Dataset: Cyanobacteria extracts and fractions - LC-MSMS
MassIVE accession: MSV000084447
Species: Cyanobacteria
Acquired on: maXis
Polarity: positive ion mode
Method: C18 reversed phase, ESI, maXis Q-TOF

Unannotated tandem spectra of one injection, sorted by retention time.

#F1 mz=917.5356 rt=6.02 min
S (over 33%):
96.9962; 157.0258; 185.0238; 249.0802
M (8 to 33%):
101.0286; 129.0264; 131.0063; 147.0908; 155.0819; 161.0566; 183.1164; 199.0392; 223.1519; 231.1599; 249.1708; 359.2473; 613.3692
W (up to 8%):
250.0807

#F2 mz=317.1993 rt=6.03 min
S (over 33%):
84.9263; 162.9497; 180.9625
M (8 to 33%):
103.0245; 109.0724; 119.0557; 135.0918; 143.0562; 145.0779; 147.0547; 147.0905; 157.0762; 159.0933; 161.0717; 171.0942; 183.0927; 197.1128; 198.9748

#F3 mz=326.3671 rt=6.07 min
S (over 33%):
326.3668
M (8 to 33%):
186.2010
W (up to 8%):
138.9812; 149.0342; 154.9159; 184.1876; 187.2064; 188.8970; 202.9968; 206.9116; 268.2842; 324.3130

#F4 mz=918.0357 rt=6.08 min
S (over 33%):
96.9957; 157.0251; 185.0239; 249.0818
M (8 to 33%):
101.0282; 129.0279; 139.0113; 145.0717; 161.0558; 183.1191; 199.0397; 203.0705; 215.1472; 223.1513; 249.1679; 391.2782; 613.3750; 695.4457

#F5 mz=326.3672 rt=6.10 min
S (over 33%):
326.3669
M (8 to 33%):
186.2005
W (up to 8%):
160.8989; 184.1861; 187.2048

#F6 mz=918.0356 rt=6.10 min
S (over 33%):
96.9961; 101.0295; 157.0255; 185.0226; 249.0789
M (8 to 33%):
129.0262; 131.0049; 139.0114; 155.0810; 161.0576; 183.1151; 199.0389; 223.1505; 249.1707; 359.2477; 595.3715; 695.4404; 916.5232

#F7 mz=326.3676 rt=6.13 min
S (over 33%):
326.3673
M (8 to 33%):
186.2011
W (up to 8%):
170.9313; 184.1845; 185.1870; 187.2055; 188.8927; 236.9126; 282.2971

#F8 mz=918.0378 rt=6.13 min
S (over 33%):
96.9958; 157.0246; 185.0241; 249.0801
M (8 to 33%):
101.0283; 116.9900; 139.0135; 161.0574; 183.1136; 223.1484; 224.1514; 249.1681; 391.2779; 409.2948; 595.3602; 627.3877; 645.3968; 916.5021

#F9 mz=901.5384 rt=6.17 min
S (over 33%):
96.9962; 157.0250; 185.0233; 249.0809
M (8 to 33%):
101.0271; 116.9903; 129.0271; 155.0808; 161.0573; 199.0403; 223.1511; 249.1673; 293.1994; 359.2493; 645.4052
W (up to 8%):
131.0060; 139.0124; 186.0270

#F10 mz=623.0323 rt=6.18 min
S (over 33%):
540.0036; 623.0322
M (8 to 33%):
331.9431; 393.9630; 413.9696; 415.9659; 455.9825; 475.9895; 477.9850; 541.0065; 558.0141
W (up to 8%):
289.9308; 290.9149; 291.9273; 351.9496; 457.9776; 478.9828; 559.0171

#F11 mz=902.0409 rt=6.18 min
S (over 33%):
96.9967; 157.0246; 185.0239; 249.0807
M (8 to 33%):
101.0283; 155.0824; 158.0287; 161.0567; 186.0291; 199.0393; 223.1516; 249.1705; 250.0851; 563.3703; 627.3876; 631.4255; 645.4359
W (up to 8%):
183.1161

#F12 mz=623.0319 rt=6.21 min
S (over 33%):
477.9851; 540.0038; 623.0316
M (8 to 33%):
331.9432; 351.9506; 393.9628; 413.9700; 415.9653; 455.9838; 475.9893; 541.0071; 558.0136
W (up to 8%):
289.9302; 291.9258; 373.9594; 457.9802; 478.9809

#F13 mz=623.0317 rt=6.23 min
S (over 33%):
540.0041; 623.0321
M (8 to 33%):
331.9423; 393.9639; 413.9711; 415.9673; 455.9832; 475.9894; 477.9846; 558.0153
W (up to 8%):
289.9288; 290.9163; 333.9373; 351.9511; 457.9787; 478.9858; 541.0074

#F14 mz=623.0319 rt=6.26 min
S (over 33%):
477.9855; 540.0039; 623.0320
M (8 to 33%):
331.9430; 351.9503; 393.9629; 413.9694; 415.9677; 455.9825; 475.9900; 541.0062; 558.0151
W (up to 8%):
269.9247; 289.9303; 333.9393; 373.9550; 395.9587; 457.9785

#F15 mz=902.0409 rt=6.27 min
S (over 33%):
96.9958; 157.0257; 185.0231; 249.0804
M (8 to 33%):
101.0286; 116.9907; 123.0528; 129.0295; 139.0125; 155.0810; 158.0278; 161.0574; 183.1163; 199.0382; 223.1502; 249.1675; 250.0827; 305.1262

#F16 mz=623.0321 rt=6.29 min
S (over 33%):
477.9851; 540.0043; 623.0324
M (8 to 33%):
331.9427; 393.9628; 413.9705; 415.9663; 455.9825; 475.9898; 541.0067; 558.0150
W (up to 8%):
269.9217; 289.9300; 351.9509; 353.9454; 373.9569; 457.9771; 478.9849

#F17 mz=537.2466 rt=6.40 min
S (over 33%):
537.2474
M (8 to 33%):
509.2520
W (up to 8%):
262.9033; 355.0591; 409.2332; 410.2414; 421.1973; 422.1970; 435.1786; 435.2126; 437.2255; 438.2259; 449.1931; 480.2061; 481.2559; 508.1952; 510.2524; 511.2605

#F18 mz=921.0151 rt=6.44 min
S (over 33%):
101.0279; 157.0256; 921.0181
M (8 to 33%):
96.9960; 129.0272; 183.1156; 185.0231; 199.0371; 223.1501; 249.0789; 421.2147; 719.4131; 720.4028; 751.3889; 840.4718; 879.4822; 880.4747; 898.5234

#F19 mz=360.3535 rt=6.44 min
S (over 33%):
91.0221; 268.2852; 360.3547
M (8 to 33%):
269.2899
W (up to 8%):
84.9254; 105.0399; 184.8672

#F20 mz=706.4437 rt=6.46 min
S (over 33%):
183.1169; 706.4427
M (8 to 33%):
99.0476; 129.0261; 139.0853; 223.1519; 256.1346; 282.1532; 316.1879; 337.1600; 338.1792; 363.2056; 369.1870; 395.2053; 397.1451; 413.2148; 479.2577; 675.3802

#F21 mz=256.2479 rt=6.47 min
S (over 33%):
256.2462
M (8 to 33%):
88.0423; 102.0593
W (up to 8%):
85.0671; 133.9356; 144.1119

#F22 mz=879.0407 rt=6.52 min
S (over 33%):
96.9956; 157.0238; 185.0249; 249.0812
M (8 to 33%):
158.0284; 159.0914; 161.0549; 183.1151; 199.0415; 235.0699; 249.1680; 545.3569; 581.3925; 595.3994; 596.4093; 613.4095; 631.4265; 681.4632

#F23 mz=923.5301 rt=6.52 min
S (over 33%):
96.9961; 157.0258; 185.0235; 235.0639; 249.0796; 921.0189; 923.5226
M (8 to 33%):
101.0282; 129.0266; 158.0275; 183.1180; 199.0406; 223.1525; 249.1692; 631.4221; 834.4771; 920.5112; 921.5170

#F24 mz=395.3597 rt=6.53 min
S (over 33%):
105.0387; 145.0753; 147.0910; 159.0923; 395.3595
M (8 to 33%):
81.0355; 95.0531; 107.0549; 109.0697; 117.0422; 119.0570; 131.0578; 133.0741; 157.0783; 161.1088; 173.1106; 185.1102; 199.1273

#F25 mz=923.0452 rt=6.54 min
S (over 33%):
96.9964; 157.0253; 185.0236; 235.0640; 249.0808
M (8 to 33%):
101.0284; 129.0276; 183.1169; 199.0395; 223.1517; 249.1688; 581.3873; 613.4085; 615.4163; 631.4227; 920.5105; 921.0104; 921.5178

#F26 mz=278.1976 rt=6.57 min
S (over 33%):
151.0378; 166.0629
M (8 to 33%):
167.0671; 278.1968
W (up to 8%):
134.0326; 150.0306; 152.0429

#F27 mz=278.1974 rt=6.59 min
S (over 33%):
151.0377; 166.0626
M (8 to 33%):
278.1995
W (up to 8%):
134.0345; 150.0298; 152.0418; 153.0476; 167.0664

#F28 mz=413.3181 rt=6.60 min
S (over 33%):
331.2054; 413.3163
M (8 to 33%):
295.1834; 313.1931; 314.1945; 332.2100; 349.2169
W (up to 8%):
105.0431; 119.0578; 130.9751; 145.0728; 157.0768; 159.0916; 161.1100; 186.1150; 199.1285; 393.3499; 411.3565

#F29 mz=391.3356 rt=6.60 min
S (over 33%):
148.9979
M (8 to 33%):
177.0668; 223.0289; 313.1922; 331.2023
W (up to 8%):
130.9743; 137.0358; 150.0030; 254.1891; 295.1889; 347.1507; 389.2318

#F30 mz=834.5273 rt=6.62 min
S (over 33%):
101.0283; 155.0813; 183.1166; 223.1511; 249.1687; 563.3729; 581.3851; 595.4012; 613.4076; 631.4194; 681.4586
M (8 to 33%):
123.0530; 359.2495; 399.2466; 545.3588; 614.4103; 632.4239; 663.4483

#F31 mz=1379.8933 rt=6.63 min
S (over 33%):
1379.8901
M (8 to 33%):
856.5131; 1377.8926
W (up to 8%):
178.0701; 183.1178; 223.1544; 411.3573; 613.4029; 751.0654; 837.8519; 886.9794

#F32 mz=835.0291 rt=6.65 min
S (over 33%):
101.0285; 155.0822; 183.1163; 223.1507; 249.1689; 359.2479; 563.3716; 581.3825; 613.4099; 631.4194; 681.4575
M (8 to 33%):
123.0521; 159.0931; 291.1457; 545.3590; 595.3999; 632.4247; 663.4490

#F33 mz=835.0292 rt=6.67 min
S (over 33%):
101.0284; 183.1165; 223.1511; 249.1681; 563.3746; 581.3842; 613.4091; 631.4199; 681.4617
M (8 to 33%):
123.0528; 155.0827; 159.0931; 161.1101; 359.2522; 545.3616; 595.3981; 632.4260; 663.4443

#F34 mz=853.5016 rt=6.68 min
S (over 33%):
853.5010
M (8 to 33%):
87.0101; 99.0133; 101.0288; 129.0266; 161.0561; 165.1022; 183.1171; 359.2473; 465.2386; 719.4006; 773.9597; 774.4575
W (up to 8%):
95.0154; 129.0642; 262.2376; 332.9333; 780.9950

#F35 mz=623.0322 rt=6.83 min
S (over 33%):
540.0032; 623.0319
M (8 to 33%):
331.9427; 393.9630; 413.9695; 415.9647; 455.9812; 475.9887; 477.9847; 541.0062; 558.0148
W (up to 8%):
289.9286; 351.9515; 457.9808

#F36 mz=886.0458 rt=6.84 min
S (over 33%):
96.9962; 157.0251; 185.0229; 249.0809
M (8 to 33%):
101.0283; 129.0275; 155.0827; 161.0571; 183.1151; 199.0405; 223.1513; 249.1687; 563.3715; 581.3833; 595.4003; 613.4086; 631.4188; 681.4582

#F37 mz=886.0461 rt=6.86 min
S (over 33%):
96.9962; 157.0253; 185.0226; 249.0806
M (8 to 33%):
101.0280; 129.0269; 155.0818; 161.0569; 183.1158; 199.0398; 223.1517; 249.1699; 563.3715; 595.4010; 613.4099; 631.4196; 663.4452; 681.4592

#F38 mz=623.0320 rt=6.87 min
S (over 33%):
540.0036; 623.0319
M (8 to 33%):
331.9435; 393.9631; 413.9691; 415.9674; 455.9834; 475.9902; 477.9839; 541.0060; 558.0159
W (up to 8%):
351.9495

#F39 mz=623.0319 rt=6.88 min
S (over 33%):
477.9851; 540.0045; 623.0315
M (8 to 33%):
331.9450; 351.9503; 393.9632; 413.9728; 415.9653; 455.9831; 475.9906; 541.0053; 558.0158
W (up to 8%):
289.9307; 290.9149; 373.9561; 457.9803

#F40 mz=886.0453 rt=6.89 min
S (over 33%):
96.9962; 157.0255; 185.0222; 223.1505; 249.0806
M (8 to 33%):
101.0286; 116.9891; 155.0846; 186.0279; 199.0395; 231.1568; 249.1677; 359.2515; 581.3832; 681.4543; 702.6866; 703.6765; 720.6837

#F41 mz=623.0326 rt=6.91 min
S (over 33%):
540.0043; 623.0316
M (8 to 33%):
393.9633; 413.9700; 415.9666; 455.9819; 475.9893; 477.9854; 541.0056; 558.0159
W (up to 8%):
287.9341; 289.9297; 331.9434; 351.9514; 457.9779

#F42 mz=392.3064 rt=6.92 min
S (over 33%):
350.2559; 392.3056
M (8 to 33%):
148.9970
W (up to 8%):
135.0526; 149.9982; 307.1849; 325.1903; 343.2087; 351.2598

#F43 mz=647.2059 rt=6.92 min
S (over 33%):
645.2089; 647.2063
M (8 to 33%):
508.2422; 537.2488
W (up to 8%):
435.2115; 436.2159; 461.2291; 507.2362; 509.2513; 510.2526; 534.2616; 535.2692; 536.2684; 538.2481; 559.1559; 565.2800; 617.2119; 619.2108

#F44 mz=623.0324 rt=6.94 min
S (over 33%):
477.9856; 540.0042; 623.0321
M (8 to 33%):
331.9431; 351.9502; 393.9637; 413.9697; 415.9664; 455.9834; 475.9905; 541.0081; 558.0143
W (up to 8%):
125.9635; 289.9317; 329.9486; 333.9411; 373.9585; 457.9775

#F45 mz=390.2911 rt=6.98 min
S (over 33%):
148.9983; 390.2898
M (8 to 33%):
332.2459
W (up to 8%):
78.9864; 113.0090; 150.0001; 154.9704; 177.0665; 225.0221; 298.2634

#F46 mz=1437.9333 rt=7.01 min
S (over 33%):
1437.9323
W (up to 8%):
495.3263; 709.4512; 751.4568; 1153.7014; 1435.9122

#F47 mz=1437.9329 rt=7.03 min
S (over 33%):
1437.9318
W (up to 8%):
495.3242; 693.3832; 699.4052; 709.4570; 751.4694; 1153.6965; 1211.7448; 1212.7389; 1395.9218; 1396.9426; 1397.9250; 1435.9103

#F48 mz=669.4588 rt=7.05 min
S (over 33%):
129.0276; 223.1517; 263.1857
M (8 to 33%):
97.0324; 107.0545; 123.0520; 129.0640; 135.0894; 147.0920; 149.1073; 155.0818; 161.1082; 165.0685; 183.1174; 193.0653; 245.1744; 251.1115; 289.2036

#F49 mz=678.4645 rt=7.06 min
S (over 33%):
129.0273; 183.1169; 223.1517; 263.1855
M (8 to 33%):
97.0329; 123.0523; 129.0634; 135.0902; 147.0914; 155.0819; 161.1089; 191.1234; 193.0656; 245.1744; 251.1126; 267.2170; 277.1299; 289.2030

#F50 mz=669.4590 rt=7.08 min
S (over 33%):
129.0274; 183.1164; 223.1515; 263.1866
M (8 to 33%):
97.0330; 123.0523; 129.0631; 135.0906; 147.0912; 155.0818; 161.1093; 187.1271; 193.0665; 224.1554; 245.1737; 251.1121; 267.2174; 289.2016

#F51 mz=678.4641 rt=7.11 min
S (over 33%):
123.0512; 129.0271; 183.1163; 223.1512; 263.1859
M (8 to 33%):
97.0328; 121.0723; 129.0634; 147.0918; 149.1079; 161.1078; 191.1230; 193.0651; 224.1556; 251.1120; 267.2176; 289.2029; 569.3845

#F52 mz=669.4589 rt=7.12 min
S (over 33%):
129.0268; 149.1079; 181.0037; 223.1516; 263.1865; 369.1737; 613.2656
M (8 to 33%):
97.0325; 121.0719; 123.0531; 155.0841; 161.1084; 165.0660; 173.1097; 183.1176; 251.1134; 289.2047; 614.2811

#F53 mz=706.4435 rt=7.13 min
S (over 33%):
397.1479; 706.4442
M (8 to 33%):
183.1155; 223.1520; 267.2170; 282.1506; 338.1804; 363.2026; 369.1871; 564.3235; 697.9388
W (up to 8%):
193.0654; 256.1347; 263.1857; 290.1677; 337.1590; 461.2533; 675.3809

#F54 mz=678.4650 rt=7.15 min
S (over 33%):
97.0325; 129.0270; 183.1165; 223.1516; 263.1856
M (8 to 33%):
123.0523; 129.0634; 147.0925; 155.0811; 161.1085; 163.0879; 191.1204; 193.0686; 211.0800; 251.1130; 277.1308; 289.2042; 307.2131

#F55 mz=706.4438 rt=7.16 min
S (over 33%):
706.4443
M (8 to 33%):
183.1161; 282.1523; 363.2005; 397.1436; 535.2660; 536.2734; 564.3249; 579.2343
W (up to 8%):
121.0700; 129.0273; 223.1527; 307.2154; 337.1602; 385.2188; 398.1555; 567.3265; 580.2380

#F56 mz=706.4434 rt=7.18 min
S (over 33%):
397.1473; 535.2650; 536.2678; 706.4444
M (8 to 33%):
139.0836; 183.1174; 184.0501; 267.2135; 282.1547; 316.1858; 365.1203; 369.1834; 385.2137; 407.1471; 413.2168; 564.8361; 579.2338; 697.9442

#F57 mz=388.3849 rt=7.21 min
S (over 33%):
91.0215; 296.3177; 388.3868
M (8 to 33%):
148.9981; 297.3213
W (up to 8%):
184.8664; 225.0208; 298.3239

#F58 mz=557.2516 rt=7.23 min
S (over 33%):
557.2494
W (up to 8%):
216.9014; 223.0477; 262.2331; 264.2578; 284.9964; 299.0450; 300.0460; 440.0555; 513.2577; 539.2449; 540.2415

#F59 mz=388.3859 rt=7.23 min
S (over 33%):
91.0208; 148.9989; 296.3172; 388.3839
M (8 to 33%):
92.0242; 184.8658; 297.3208
W (up to 8%):
185.8627; 225.0266; 225.0445

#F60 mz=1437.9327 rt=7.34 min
S (over 33%):
1435.9069; 1437.9244
M (8 to 33%):
381.2887; 1417.8955; 1434.9141
W (up to 8%):
382.2978
